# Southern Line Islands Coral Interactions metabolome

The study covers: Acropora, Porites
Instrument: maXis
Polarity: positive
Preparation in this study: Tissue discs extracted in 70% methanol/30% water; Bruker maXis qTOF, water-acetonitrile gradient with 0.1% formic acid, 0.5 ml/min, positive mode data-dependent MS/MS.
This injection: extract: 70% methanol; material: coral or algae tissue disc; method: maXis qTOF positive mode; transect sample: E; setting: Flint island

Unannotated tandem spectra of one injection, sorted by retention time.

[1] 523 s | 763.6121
[761.4621 (100) / 184.0717 (99) / 402.3088 (86) / 245.2341 (83) / 451.2485 (83) / 419.3571 (78) / 303.1809 (77) / 125.0290 (74) / 339.1668 (71) / 531.4054 (68) / 405.1412 (67) / 702.5289 (67) / 453.2701 (65) / 565.2696 (65) / 375.3289 (62) / 462.3834 (62) / 556.2207 (62) / 135.0404 (61)]

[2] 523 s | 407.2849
[405.2503 (100) / 407.2851 (69) / 295.1449 (55) / 273.2014 (48) / 163.0824 (47) / 275.2944 (47) / 321.2106 (46) / 323.1092 (45) / 233.1473 (44) / 100.0778 (43) / 163.8993 (43) / 123.0407 (41) / 184.0359 (41) / 274.9148 (41) / 164.0803 (40) / 255.1279 (40) / 165.0556 (39) / 191.8004 (39)]

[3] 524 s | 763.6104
[306.8795 (100) / 160.1223 (78) / 263.1697 (78) / 205.1993 (74) / 216.9230 (71) / 363.2700 (71) / 399.2142 (71) / 169.0919 (69) / 402.2982 (69) / 472.3701 (66) / 116.0684 (65) / 130.1659 (65) / 390.3405 (65) / 450.3344 (65) / 601.2726 (65) / 678.4153 (65) / 385.2383 (63) / 403.3063 (63)]

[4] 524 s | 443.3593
[441.3551 (100) / 441.2952 (23) / 163.1231 (21) / 295.1328 (19) / 245.1469 (19) / 218.0707 (18) / 397.2231 (18) / 385.3313 (18) / 103.0362 (18) / 195.1029 (17) / 304.2250 (17) / 109.0967 (16) / 255.1566 (16) / 349.2621 (16) / 389.2167 (16) / 139.1065 (15) / 151.1425 (15) / 333.3095 (15)]

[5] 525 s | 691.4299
[385.2378 (100) / 350.1649 (56) / 349.2714 (50) / 308.8172 (47) / 689.3984 (47) / 599.4236 (45) / 177.1701 (43) / 351.1948 (43) / 406.2793 (43) / 640.9381 (43) / 688.3863 (42) / 413.2492 (41) / 578.2707 (41) / 310.1687 (40) / 175.1335 (39) / 226.9517 (39) / 475.3040 (39) / 660.5301 (39)]

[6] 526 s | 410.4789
[371.1605 (100) / 157.1042 (94) / 337.2011 (91) / 109.1007 (85) / 261.1006 (81) / 279.0916 (76) / 222.9082 (74) / 297.1672 (69) / 259.2835 (66) / 186.2207 (65) / 119.0923 (62) / 214.2518 (62) / 215.0566 (62) / 240.1552 (62) / 387.2045 (62) / 121.1033 (59) / 185.0930 (59) / 251.0874 (59)]

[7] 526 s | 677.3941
[675.4235 (100) / 675.4681 (89) / 293.1356 (85) / 342.0426 (71) / 343.2694 (67) / 389.2280 (67) / 457.2232 (67) / 613.3472 (66) / 673.4315 (61) / 334.2727 (58) / 377.2098 (58) / 459.3535 (58) / 539.3580 (58) / 302.2284 (57) / 419.3159 (57) / 166.0413 (56) / 345.2192 (56) / 518.4366 (56)]

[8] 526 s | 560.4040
[558.3904 (100) / 261.1489 (54) / 446.2480 (51) / 501.4107 (42) / 445.4100 (40) / 205.1221 (35) / 249.1547 (35) / 247.1650 (34) / 175.1519 (33) / 557.4136 (32) / 121.0617 (31) / 498.4401 (30) / 481.3661 (29) / 557.2910 (29) / 557.3060 (29) / 334.1235 (28) / 389.2869 (28) / 489.3990 (28)]

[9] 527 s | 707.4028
[637.4008 (100) / 643.2177 (87) / 337.1938 (82) / 321.2477 (81) / 209.1091 (79) / 463.2307 (75) / 137.0530 (73) / 226.9588 (72) / 292.2231 (72) / 556.4221 (72) / 294.9376 (70) / 433.3203 (70) / 365.1877 (69) / 301.2141 (67) / 703.4320 (67) / 177.1092 (66) / 295.1051 (66) / 375.3093 (66)]

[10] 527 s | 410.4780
[242.2881 (100) / 297.1683 (95) / 217.1163 (88) / 283.1158 (74) / 184.9901 (73) / 273.1683 (73) / 56.9436 (71) / 123.1201 (71) / 263.1726 (70) / 109.0987 (68) / 151.1447 (68) / 161.1308 (67) / 174.1052 (65) / 214.2518 (65) / 310.1652 (64) / 286.2254 (62) / 197.1317 (59) / 165.1321 (58)]

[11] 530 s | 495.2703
[495.2654 (100) / 177.1278 (23) / 433.2046 (21) / 158.9712 (20) / 191.1696 (20) / 223.1699 (20) / 458.3861 (19) / 439.2306 (18) / 283.1328 (18) / 210.0861 (17) / 465.2379 (17) / 493.2977 (17) / 303.2744 (16) / 339.0934 (16) / 381.1737 (16) / 439.1884 (16) / 220.9355 (16) / 345.2194 (16)]

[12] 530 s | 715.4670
[381.2117 (100) / 715.4668 (98) / 712.4307 (92) / 269.8137 (68) / 403.2444 (66) / 388.2707 (65) / 463.3081 (62) / 429.2905 (61) / 293.1070 (59) / 409.2054 (59) / 601.3552 (57) / 713.6049 (57) / 155.1124 (56) / 398.2403 (56) / 184.0722 (55) / 376.8186 (55) / 377.2380 (55) / 573.3948 (55)]

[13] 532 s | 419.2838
[360.2527 (100) / 392.2811 (84) / 291.1525 (64) / 198.9973 (59) / 149.0551 (56) / 207.1252 (55) / 293.1119 (55) / 124.0827 (54) / 190.0951 (54) / 401.2884 (54) / 153.0545 (52) / 158.0962 (52) / 249.1517 (52) / 275.2018 (52) / 382.2858 (52) / 217.0841 (51) / 349.1949 (51) / 417.3181 (51)]

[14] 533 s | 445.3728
[158.9609 (100) / 182.0650 (93) / 443.3524 (91) / 181.0539 (87) / 442.3817 (84) / 275.1559 (77) / 136.1135 (76) / 353.1114 (76) / 375.2521 (71) / 251.1067 (65) / 430.2854 (65) / 165.0531 (61) / 277.1404 (61) / 376.3478 (60) / 123.0783 (57) / 168.0300 (57) / 301.2850 (57) / 383.0221 (57)]

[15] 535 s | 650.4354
[568.4319 (100) / 591.4113 (76) / 407.3724 (65) / 590.4084 (62) / 204.1176 (59) / 278.1521 (59) / 431.2649 (58) / 167.0486 (57) / 284.1490 (57) / 293.1705 (57) / 333.0920 (56) / 590.4734 (56) / 562.4822 (55) / 281.0875 (54) / 647.4340 (54) / 194.1258 (53) / 648.4949 (53) / 244.1573 (52)]

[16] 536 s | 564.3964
[503.3385 (100) / 220.9370 (75) / 482.3901 (74) / 504.3656 (73) / 226.9519 (72) / 410.2856 (72) / 217.1019 (61) / 370.2566 (56) / 392.2371 (51) / 228.1301 (50) / 505.3662 (46) / 513.8347 (45) / 133.1002 (43) / 139.0902 (43) / 165.0967 (43) / 433.3958 (42) / 547.5482 (41) / 184.0789 (40)]

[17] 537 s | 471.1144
[172.1167 (100) / 116.0544 (43) / 173.1192 (11) / 286.0362 (9) / 174.1153 (8) / 144.0606 (7) / 178.0961 (7) / 295.6972 (7) / 223.0363 (6) / 383.2750 (6) / 356.1125 (6) / 257.1155 (6) / 287.0279 (6) / 362.2199 (6) / 163.1523 (6) / 165.0911 (6) / 288.0312 (6) / 139.0783 (6)]

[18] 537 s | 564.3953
[504.3625 (100) / 505.3654 (73) / 503.3493 (59) / 370.2572 (51) / 562.4038 (49) / 197.0774 (48) / 133.1001 (44) / 482.3922 (41) / 451.2343 (37) / 125.1113 (35) / 198.0791 (31) / 561.3454 (31) / 397.2719 (30) / 194.1560 (30) / 230.9372 (28) / 321.1682 (28) / 135.1145 (27) / 196.7939 (27)]

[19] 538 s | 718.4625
[716.4392 (100) / 655.4438 (86) / 351.1802 (80) / 658.4322 (57) / 112.0770 (55) / 107.0834 (53) / 295.2661 (51) / 232.1031 (50) / 490.8051 (50) / 137.1091 (50) / 148.1866 (50) / 402.2460 (50) / 431.1814 (50) / 460.3186 (50) / 651.4063 (50) / 120.0980 (48) / 445.2760 (47) / 450.8581 (47)]

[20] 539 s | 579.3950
[577.3700 (100) / 576.3737 (41) / 464.2613 (34) / 465.2384 (32) / 105.0706 (26) / 53.0710 (25) / 158.9661 (25) / 312.2023 (24) / 467.2675 (24) / 212.1193 (23) / 265.1400 (23) / 125.0937 (22) / 257.2691 (22) / 277.1472 (22) / 305.1738 (22) / 109.1031 (21) / 123.0851 (21) / 211.0887 (21)]

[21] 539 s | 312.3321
[177.0964 (100) / 123.0806 (92) / 97.0686 (84) / 137.0580 (84) / 133.0704 (82) / 203.1321 (82) / 109.0719 (80) / 165.0686 (80) / 175.9514 (80) / 220.8661 (80) / 268.1983 (78) / 154.9962 (74) / 88.0506 (72) / 162.1335 (66) / 243.1010 (66) / 296.3277 (62) / 97.0902 (60) / 255.1124 (56)]

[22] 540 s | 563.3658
[563.3575 (100) / 197.0810 (60) / 560.3864 (33) / 179.0719 (27) / 503.3299 (25) / 504.3320 (24) / 561.4362 (20) / 451.2303 (17) / 239.0904 (16) / 226.9553 (16) / 129.0786 (12) / 505.3889 (12) / 144.1160 (11) / 133.0660 (11) / 236.1280 (11) / 193.0903 (11) / 212.1660 (11) / 213.1267 (11)]

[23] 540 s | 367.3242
[137.1374 (100) / 165.0918 (93) / 121.1038 (89) / 155.1104 (82) / 297.1269 (82) / 184.8852 (80) / 258.1896 (78) / 123.0433 (75) / 111.1186 (73) / 253.0918 (73) / 278.9031 (71) / 131.0806 (67) / 208.1497 (67) / 147.1180 (62) / 133.1027 (60) / 308.0599 (60) / 119.0863 (58) / 151.1502 (58)]

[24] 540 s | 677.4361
[675.2783 (100) / 587.2626 (48) / 297.0995 (47) / 675.5074 (41) / 674.4893 (38) / 358.3261 (38) / 579.5323 (34) / 674.4501 (32) / 351.1477 (31) / 462.2905 (31) / 317.2908 (30) / 381.1671 (30) / 223.1290 (29) / 580.5053 (29) / 279.1491 (29) / 489.5110 (29) / 588.2725 (29) / 673.4208 (29)]

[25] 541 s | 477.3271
[153.0538 (100) / 365.1887 (59) / 366.1960 (55) / 475.2914 (42) / 253.0670 (33) / 191.1450 (23) / 184.8848 (22) / 164.1109 (20) / 115.8590 (20) / 248.1382 (20) / 171.0630 (19) / 206.1241 (19) / 305.2674 (19) / 285.0283 (18) / 316.8718 (18) / 345.1420 (18) / 123.0761 (18) / 172.1152 (18)]

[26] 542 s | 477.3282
[365.1935 (100) / 153.0538 (78) / 366.1965 (22) / 253.0679 (17) / 171.0647 (14) / 475.4001 (11) / 154.0566 (10) / 417.2998 (10) / 475.2899 (10) / 475.3366 (9) / 168.1563 (9) / 165.1324 (8) / 193.0431 (8) / 133.0220 (7) / 264.1651 (7) / 107.1019 (7) / 296.8518 (7) / 316.8010 (7)]

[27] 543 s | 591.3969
[479.2566 (100) / 589.4160 (74) / 480.2640 (61) / 531.3651 (52) / 461.2685 (48) / 589.2747 (48) / 155.1076 (43) / 270.0493 (43) / 588.3562 (42) / 367.1246 (40) / 214.1152 (39) / 419.2227 (39) / 113.0695 (39) / 166.0826 (39) / 180.0590 (39) / 251.0940 (39) / 373.3152 (39) / 181.0458 (38)]

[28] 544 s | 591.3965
[591.3879 (100) / 479.2590 (17) / 482.5292 (10) / 554.9175 (9) / 254.0201 (8) / 281.1242 (8) / 440.6898 (8) / 589.3545 (7) / 124.0874 (7) / 295.1195 (7) / 478.2701 (7) / 326.3340 (7) / 447.4044 (7) / 480.2736 (7) / 480.3242 (7) / 262.9247 (7) / 138.1366 (7) / 249.1145 (7)]

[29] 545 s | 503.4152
[485.3949 (100) / 501.3115 (83) / 487.3990 (74) / 501.3902 (67) / 415.3973 (62) / 431.3640 (57) / 150.0997 (55) / 235.1342 (54) / 457.3095 (54) / 220.1627 (53) / 221.1147 (52) / 459.3049 (52) / 139.0739 (50) / 251.1227 (50) / 115.0956 (49) / 123.0409 (49) / 234.1486 (48) / 364.1739 (48)]

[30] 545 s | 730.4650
[364.1716 (100) / 346.1638 (91) / 727.5026 (88) / 555.8697 (74) / 297.2020 (69) / 392.8774 (69) / 478.3503 (68) / 277.1380 (66) / 307.1652 (66) / 668.4738 (65) / 724.3519 (65) / 495.3446 (64) / 576.3784 (64) / 643.4869 (64) / 306.1691 (62) / 620.6904 (62) / 367.3179 (61) / 649.4785 (61)]

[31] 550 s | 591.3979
[479.2622 (100) / 480.2654 (32) / 462.2514 (31) / 517.3134 (23) / 589.3741 (22) / 461.2470 (19) / 589.4280 (17) / 589.4812 (17) / 367.1328 (16) / 434.2748 (16) / 481.2645 (16) / 295.1161 (13) / 321.1772 (13) / 531.5347 (13) / 158.9686 (12) / 298.3081 (12) / 473.4137 (12) / 290.1521 (12)]

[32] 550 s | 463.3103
[233.1841 (100) / 222.0360 (67) / 461.3672 (62) / 305.2234 (59) / 392.2543 (54) / 460.3834 (54) / 110.8626 (53) / 349.2700 (53) / 461.0113 (52) / 442.3416 (51) / 461.3200 (51) / 212.2324 (50) / 353.1641 (49) / 421.8844 (49) / 109.1010 (48) / 334.1789 (47) / 399.2425 (46) / 402.3624 (45)]

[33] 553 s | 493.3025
[491.3267 (100) / 439.3532 (64) / 493.2990 (64) / 265.1072 (60) / 371.2491 (60) / 216.9318 (59) / 189.1716 (51) / 139.1112 (50) / 218.9180 (50) / 133.0725 (49) / 149.1330 (49) / 182.2341 (49) / 393.2241 (49) / 263.1955 (48) / 154.0608 (47) / 335.2599 (47) / 361.1833 (47) / 406.2076 (47)]

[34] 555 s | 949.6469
[477.3182 (100) / 474.3486 (99) / 560.3943 (89) / 479.3250 (65) / 413.2795 (53) / 430.9041 (40) / 482.5258 (39) / 475.3530 (36) / 498.1308 (31) / 772.5009 (30) / 478.3239 (29) / 226.9530 (29) / 946.6057 (29) / 558.3660 (28) / 384.0167 (27) / 500.1985 (27) / 561.3914 (27) / 577.4115 (26)]

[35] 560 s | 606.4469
[434.2886 (100) / 336.1823 (55) / 322.1694 (53) / 276.1584 (52) / 258.1464 (43) / 304.1525 (38) / 235.1368 (27) / 382.1767 (25) / 603.4966 (24) / 277.1652 (24) / 337.1892 (22) / 435.2957 (22) / 365.1771 (21) / 364.1799 (21) / 604.4233 (21) / 604.5146 (18) / 604.3935 (17) / 494.3120 (16)]

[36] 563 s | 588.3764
[585.4581 (100) / 261.1914 (51) / 304.1664 (46) / 420.2916 (44) / 251.1448 (42) / 240.1373 (39) / 249.1711 (39) / 585.3473 (39) / 586.4517 (39) / 207.1114 (38) / 497.3356 (37) / 165.0865 (36) / 235.1791 (36) / 360.2837 (36) / 164.1137 (35) / 237.1029 (35) / 286.1487 (35) / 347.2458 (35)]

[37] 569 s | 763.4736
[763.4697 (100) / 760.5058 (61) / 226.9482 (46) / 761.4755 (34) / 759.5536 (24) / 429.3776 (24) / 275.1299 (21) / 692.4750 (21) / 305.7689 (20) / 692.5536 (20) / 379.1839 (20) / 703.4509 (20) / 474.2892 (19) / 392.3098 (19) / 430.0961 (18) / 352.8988 (18) / 593.3112 (18) / 163.9073 (17)]

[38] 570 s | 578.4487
[284.3027 (100) / 575.4554 (64) / 165.0586 (46) / 219.1188 (43) / 381.2836 (39) / 354.1616 (38) / 109.0741 (37) / 158.9659 (37) / 280.0843 (37) / 436.3432 (37) / 495.2743 (37) / 226.0759 (37) / 181.0837 (35) / 193.0847 (35) / 475.3780 (34) / 523.7633 (34) / 461.2939 (34) / 220.0685 (33)]

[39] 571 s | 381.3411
[121.0641 (100) / 111.0806 (63) / 221.1174 (57) / 175.9513 (56) / 191.1836 (56) / 235.1362 (56) / 244.1789 (56) / 279.1718 (56) / 335.3294 (54) / 125.0602 (53) / 132.9877 (52) / 95.0807 (50) / 379.1908 (50) / 275.1130 (49) / 109.1048 (48) / 293.1702 (48) / 315.1808 (48) / 123.0420 (47)]

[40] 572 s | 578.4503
[521.5751 (100) / 576.4534 (88) / 226.9506 (86) / 185.1583 (79) / 520.5743 (76) / 238.1089 (75) / 293.1021 (72) / 510.3081 (72) / 575.4745 (72) / 576.5070 (72) / 576.4353 (71) / 576.3254 (69) / 171.1193 (68) / 305.0137 (64) / 575.3822 (64) / 123.1159 (63) / 258.1060 (61) / 576.3729 (61)]

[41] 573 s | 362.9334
[361.2683 (100) / 361.2343 (98) / 209.0803 (50) / 158.9640 (49) / 307.1475 (41) / 303.1566 (37) / 153.0568 (34) / 361.1180 (34) / 361.1631 (32) / 203.0492 (31) / 161.1588 (30) / 361.1766 (29) / 149.1328 (28) / 305.2181 (28) / 344.1512 (27) / 179.1065 (26) / 277.2094 (26) / 361.1924 (26)]

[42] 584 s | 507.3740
[505.3392 (100) / 282.3138 (69) / 492.5497 (64) / 254.2842 (57) / 395.2386 (57) / 393.2182 (43) / 258.2773 (29) / 505.4200 (23) / 175.1334 (21) / 487.4150 (21) / 372.1693 (20) / 109.1027 (20) / 161.1436 (20) / 188.9660 (20) / 324.3728 (20) / 151.0835 (20) / 391.2903 (19) / 394.2462 (19)]

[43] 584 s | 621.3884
[504.3369 (100) / 115.0720 (95) / 226.9472 (82) / 209.1066 (80) / 619.7431 (80) / 135.0845 (79) / 131.0644 (77) / 167.0690 (77) / 350.1779 (77) / 137.0928 (75) / 432.3935 (75) / 203.0724 (73) / 381.2130 (73) / 392.0924 (73) / 228.0369 (71) / 380.1878 (71) / 475.3033 (71) / 477.8494 (71)]

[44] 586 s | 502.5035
[390.2653 (100) / 393.2156 (53) / 281.1011 (29) / 391.2708 (26) / 167.0345 (25) / 361.3076 (25) / 263.2020 (24) / 259.0211 (24) / 500.5175 (24) / 165.0837 (23) / 225.1069 (23) / 151.1596 (23) / 357.3011 (23) / 147.0766 (22) / 275.1525 (22) / 279.2049 (22) / 373.2690 (22) / 296.6906 (22)]

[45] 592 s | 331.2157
[207.1138 (100) / 151.0910 (98) / 245.1218 (76) / 329.1834 (76) / 175.0704 (74) / 170.9942 (72) / 203.1090 (72) / 265.1362 (72) / 290.1414 (57) / 206.0839 (41) / 319.1715 (33) / 198.1251 (30)]

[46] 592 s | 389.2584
[387.2432 (100) / 333.1676 (80) / 387.2690 (68) / 277.1372 (59) / 149.0284 (56) / 245.1156 (53) / 263.1501 (53) / 193.0786 (52) / 330.2423 (52) / 331.2196 (52) / 95.0883 (49) / 301.1776 (49) / 319.1715 (48) / 121.0968 (47) / 161.0932 (47) / 329.1834 (47) / 344.3324 (47) / 255.0515 (45)]

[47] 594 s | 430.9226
[158.9644 (100) / 429.3071 (52) / 149.0246 (46) / 359.2600 (38) / 371.3027 (38) / 90.9728 (36) / 150.0897 (36) / 208.0774 (36) / 361.1373 (35) / 374.2346 (35) / 123.1158 (34) / 179.0828 (34) / 295.1942 (34) / 333.2040 (32) / 376.2047 (32) / 388.2629 (32) / 175.0961 (31) / 429.2516 (30)]

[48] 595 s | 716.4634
[264.2673 (100) / 466.5338 (94) / 235.1305 (58) / 519.3201 (54) / 216.1376 (52) / 297.1254 (42) / 467.5323 (42) / 294.2131 (41) / 279.0827 (40) / 605.4363 (40) / 269.1336 (38) / 465.7996 (38) / 481.5009 (37) / 572.6458 (37) / 583.4890 (37) / 181.0802 (37) / 233.1620 (37) / 466.0101 (37)]

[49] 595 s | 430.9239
[363.1819 (100) / 158.9636 (99) / 418.2117 (75) / 429.3319 (73) / 90.9840 (64) / 243.1157 (64) / 149.0184 (60) / 312.3137 (56) / 413.2325 (56) / 226.9573 (55) / 81.0213 (52) / 371.1524 (52) / 363.2464 (51) / 97.0624 (49) / 149.1326 (48) / 397.2234 (48) / 429.2614 (48) / 141.0448 (47)]

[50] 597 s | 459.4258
[459.4189 (100) / 457.3300 (35) / 457.3994 (17) / 237.1088 (15) / 393.2007 (14) / 359.1698 (14) / 229.1925 (13) / 165.0506 (13) / 121.0619 (12) / 122.0626 (12) / 123.0430 (12) / 247.9722 (12) / 251.1667 (12) / 443.2460 (12) / 444.3613 (12) / 134.0917 (12) / 204.0919 (12) / 253.1356 (11)]

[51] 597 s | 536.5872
[492.5522 (100) / 533.3753 (79) / 521.5874 (76) / 534.4095 (76) / 282.3161 (71) / 474.3753 (67) / 109.0968 (59) / 140.0778 (59) / 505.3204 (58) / 494.3260 (55) / 111.0827 (54) / 333.2807 (54) / 359.2603 (54) / 149.1015 (53) / 266.1714 (53) / 284.3170 (53) / 200.9536 (52) / 307.1412 (52)]

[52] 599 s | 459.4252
[459.4207 (100) / 121.0620 (24) / 397.1774 (20) / 455.0015 (19) / 158.1141 (17) / 221.1118 (16) / 189.0132 (14) / 185.8931 (14) / 308.2342 (14) / 321.2450 (14) / 161.0582 (14) / 215.1302 (14) / 457.7737 (14) / 259.1048 (13) / 387.2134 (13) / 457.1692 (13) / 317.2090 (13) / 401.2495 (13)]

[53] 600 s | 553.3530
[497.2809 (100) / 492.5565 (30) / 551.3474 (27) / 498.2836 (24) / 550.6200 (24) / 551.6329 (19) / 553.3590 (14) / 441.2108 (12) / 497.4023 (11) / 551.7061 (10) / 131.0919 (10) / 114.0942 (10) / 115.0785 (10) / 551.3111 (10) / 483.3782 (9) / 485.3757 (9) / 510.4301 (9) / 401.2654 (9)]

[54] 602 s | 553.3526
[551.3508 (100) / 497.2794 (72) / 498.2798 (55) / 464.5396 (31) / 499.2878 (27) / 550.6533 (26) / 550.6176 (26) / 492.5714 (26) / 127.0424 (24) / 549.8098 (24) / 352.3606 (23) / 331.2011 (22) / 421.2292 (21) / 150.1339 (21) / 159.1225 (21) / 329.1338 (21) / 280.3007 (20) / 400.2814 (19)]

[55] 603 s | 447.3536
[149.0233 (100) / 445.3634 (84) / 445.2840 (77) / 184.8959 (42) / 387.2943 (40) / 377.2253 (39) / 445.2412 (39) / 277.1209 (37) / 445.3232 (37) / 335.2314 (33) / 138.0899 (33) / 346.2157 (33) / 97.1059 (31) / 178.9927 (31) / 375.3490 (30) / 279.1589 (29) / 305.1601 (29) / 359.2608 (29)]

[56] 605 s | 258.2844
[256.2058 (100) / 188.9801 (86) / 171.0984 (59) / 173.1168 (55) / 178.9817 (54) / 226.1204 (51) / 189.9856 (50) / 184.1116 (47) / 123.1136 (45) / 161.0934 (45) / 188.0701 (42) / 149.1087 (38) / 256.2929 (38) / 177.1306 (32) / 175.0574 (13) / 113.0526 (8) / 119.0578 (8)]

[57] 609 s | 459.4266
[459.4224 (100) / 457.3318 (76) / 443.3518 (55) / 230.7352 (46) / 398.3447 (43) / 401.3016 (42) / 244.8609 (41) / 148.0804 (38) / 158.9630 (38) / 337.1731 (38) / 377.2072 (38) / 456.2806 (38) / 163.0778 (37) / 218.9185 (37) / 235.1305 (37) / 457.2419 (37) / 457.3621 (37) / 122.1046 (36)]

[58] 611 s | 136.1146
[121.0889 (100) / 120.0796 (66) / 106.0686 (29) / 92.0486 (23) / 121.9680 (21) / 115.0570 (19) / 122.0910 (19) / 123.0540 (11) / 107.0628 (10)]

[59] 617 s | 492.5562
[492.5494 (100) / 403.3298 (19) / 490.3160 (15) / 423.3224 (14) / 472.4484 (12) / 489.3702 (12) / 225.1131 (11) / 444.7811 (11) / 242.8528 (11) / 336.7999 (10) / 475.2818 (10) / 186.1210 (10) / 275.1627 (10) / 188.0457 (9) / 433.3171 (9) / 235.1260 (9) / 351.2180 (9) / 242.2855 (9)]

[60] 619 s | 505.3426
[503.3718 (100) / 256.2622 (88) / 371.1709 (80) / 503.2809 (74) / 503.3887 (74) / 503.4317 (64) / 503.4825 (62) / 417.3088 (61) / 253.1382 (60) / 211.0931 (55) / 443.2114 (54) / 207.0992 (53) / 237.1144 (53) / 334.1452 (52) / 443.3455 (52) / 263.1176 (50) / 355.2231 (49) / 213.0996 (48)]

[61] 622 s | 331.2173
[104.9932 (100) / 245.0789 (92) / 326.1042 (87) / 275.1266 (83) / 273.1396 (79) / 119.0819 (77) / 175.1420 (77) / 135.1148 (67) / 213.1121 (67) / 329.1808 (62) / 214.9640 (60) / 283.1436 (58) / 174.1478 (35)]

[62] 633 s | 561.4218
[449.2869 (100) / 559.4885 (31) / 450.2892 (18) / 158.9641 (16) / 337.1661 (15) / 559.4391 (14) / 123.0407 (14) / 558.5591 (13) / 501.4679 (13) / 543.2387 (13) / 559.5593 (12) / 119.0816 (10) / 503.3742 (10) / 113.0652 (10) / 279.1915 (10) / 313.1203 (10) / 303.1608 (9) / 121.1012 (9)]

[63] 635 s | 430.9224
[158.9641 (100) / 429.2847 (54) / 371.2456 (46) / 312.3007 (41) / 429.3298 (37) / 193.0844 (34) / 105.0807 (34) / 345.1718 (33) / 114.0644 (32) / 183.0977 (31) / 247.1331 (31) / 226.9514 (28) / 387.2400 (28) / 136.0880 (27) / 293.2078 (27) / 336.1975 (27) / 149.1137 (27) / 183.0735 (26)]

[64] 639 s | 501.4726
[226.9495 (100) / 499.4489 (73) / 158.9645 (69) / 193.0883 (48) / 498.5702 (47) / 90.9794 (38) / 480.5643 (37) / 362.2698 (35) / 499.3641 (32) / 137.1000 (31) / 285.1631 (31) / 172.1442 (30) / 380.3512 (30) / 291.2301 (29) / 233.9812 (29) / 485.3922 (29) / 338.8817 (28) / 459.2766 (28)]

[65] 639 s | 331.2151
[331.2108 (100) / 137.0650 (22) / 230.9104 (19) / 232.2066 (17) / 329.1953 (16) / 212.2383 (14) / 139.0833 (12) / 256.1308 (10) / 290.0641 (8) / 158.0966 (7) / 184.1200 (6)]

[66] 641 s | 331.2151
[331.2107 (100) / 276.3167 (22) / 275.1652 (19) / 119.0863 (19) / 121.0995 (18) / 125.0962 (17) / 235.0971 (17) / 123.0809 (16) / 245.1913 (16) / 137.0932 (15) / 121.0688 (14) / 323.3930 (14) / 135.0016 (13) / 231.0862 (12) / 329.1956 (12) / 140.0876 (11) / 271.1339 (11) / 287.1905 (5)]

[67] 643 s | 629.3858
[627.4973 (100) / 226.9489 (95) / 627.5351 (78) / 323.3032 (67) / 499.4420 (66) / 627.3971 (51) / 611.5318 (47) / 123.0454 (47) / 572.5103 (47) / 216.9323 (43) / 321.2523 (41) / 415.3571 (40) / 544.4794 (40) / 317.2233 (39) / 371.3304 (39) / 559.3997 (39) / 380.2544 (38) / 169.0923 (38)]

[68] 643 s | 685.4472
[683.5540 (100) / 226.9522 (84) / 555.4619 (66) / 193.0828 (63) / 625.5049 (62) / 347.2392 (61) / 451.7725 (58) / 497.3848 (58) / 335.2190 (52) / 683.1268 (52) / 624.1318 (51) / 397.2054 (50) / 569.2480 (50) / 354.2162 (48) / 484.2978 (48) / 239.0900 (47) / 431.2610 (47) / 431.3767 (47)]

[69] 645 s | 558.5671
[216.9259 (100) / 556.4797 (89) / 226.9528 (56) / 215.1365 (36) / 528.0315 (36) / 555.4826 (33) / 193.0834 (32) / 555.3702 (30) / 497.5853 (29) / 417.3111 (28) / 347.2355 (27) / 285.1100 (27) / 230.9502 (26) / 555.8944 (26) / 281.1415 (26) / 345.2172 (26) / 556.3510 (26) / 556.3911 (26)]

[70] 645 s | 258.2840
[175.0670 (100) / 162.1313 (96) / 131.9641 (90) / 256.2074 (80) / 171.1050 (78) / 178.9929 (76) / 106.9500 (73) / 241.1506 (65) / 180.9822 (63) / 97.0394 (61) / 103.9538 (39) / 146.0916 (27) / 108.0788 (20)]

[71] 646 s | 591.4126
[589.4446 (100) / 219.1742 (23) / 589.5485 (21) / 268.2026 (20) / 159.1072 (19) / 255.1388 (18) / 357.2013 (18) / 588.5031 (18) / 417.3092 (17) / 589.3652 (17) / 265.1769 (16) / 243.2136 (16) / 319.0631 (15) / 588.4218 (15) / 289.2182 (15) / 101.8683 (14) / 158.0520 (14) / 209.1104 (14)]

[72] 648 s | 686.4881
[575.4315 (100) / 683.5652 (93) / 683.5219 (69) / 130.1606 (63) / 107.0487 (53) / 391.2756 (53) / 226.9498 (49) / 335.2266 (48) / 683.6074 (45) / 683.5922 (42) / 627.5323 (39) / 277.1842 (38) / 584.2377 (37) / 132.1036 (36) / 158.9652 (35) / 269.0536 (35) / 333.1653 (34) / 656.3657 (34)]

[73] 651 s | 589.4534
[587.4971 (100) / 530.3743 (51) / 474.3132 (48) / 475.3151 (41) / 471.3807 (40) / 266.1976 (39) / 587.4679 (36) / 529.3391 (34) / 323.1921 (33) / 529.4208 (32) / 511.5727 (31) / 586.4854 (31) / 283.1970 (26) / 58.0363 (26) / 191.1880 (26) / 485.3931 (26) / 417.3427 (25) / 573.5627 (25)]

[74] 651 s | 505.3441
[503.3903 (100) / 503.2944 (61) / 502.3994 (59) / 503.3439 (55) / 445.3271 (52) / 193.0873 (41) / 363.2857 (40) / 235.1303 (39) / 502.4728 (37) / 392.2772 (36) / 490.4929 (36) / 151.1451 (35) / 209.1212 (35) / 333.1340 (35) / 335.1796 (35) / 215.1214 (34) / 403.2213 (34) / 418.3028 (34)]
